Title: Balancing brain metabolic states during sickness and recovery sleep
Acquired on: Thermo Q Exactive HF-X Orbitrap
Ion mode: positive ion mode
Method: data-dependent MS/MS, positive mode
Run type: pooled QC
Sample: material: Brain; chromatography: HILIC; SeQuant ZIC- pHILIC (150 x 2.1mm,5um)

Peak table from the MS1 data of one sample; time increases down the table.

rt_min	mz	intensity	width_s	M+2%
4.65	297.170	4.9e5	19	-
4.67	325.201	4.6e6	21	-
4.67	160.097	3.2e6	8	-
4.67	298.166	1.8e6	19	-
4.67	280.143	1.8e6	20	-
4.67	470.257	1.7e6	21	-
4.67	158.117	1.2e6	29	-
4.67	263.129	1.0e6	20	-
4.67	304.299	4.7e5	28	-
4.67	166.072	4.4e5	17	-
4.67	425.199	3.6e5	22	-
4.68	138.084	6.3e6	8	-
4.68	255.143	2.0e6	18	-
4.69	112.087	6.0e5	6	-
4.72	88.076	7.7e6	7	-
4.72	171.113	4.2e6	9	-
4.72	139.123	3.9e6	10	-
4.72	327.201	2.2e6	21	-
4.72	469.260	8.5e5	21	-
4.72	300.201	4.2e5	19	-
4.78	130.050	2.5e6	38	-
4.78	137.085	3.5e5	14	-
4.79	218.138	4.1e6	16	-
4.79	182.160	6.3e5	17	-
4.82	121.072	5.2e6	3	-
4.82	113.034	2.6e6	12	-
4.82	245.077	8.2e5	12	-
4.84	137.046	3.1e6	3	-
4.84	85.076	2.8e6	5	-
4.84	197.113	2.5e6	9	-
4.84	101.071	9.7e5	21	-
4.85	229.154	6.2e5	29	-
4.85	267.058	4.3e5	15	-
4.88	137.046	7.3e6	3	-
4.89	113.107	2.9e6	6	-
4.91	102.066	3.7e6	6	-
4.91	130.086	1.3e6	12	-
4.97	102.066	4.0e6	4	-
4.97	120.081	2.2e6	5	-
4.98	176.113	5.8e6	6	-
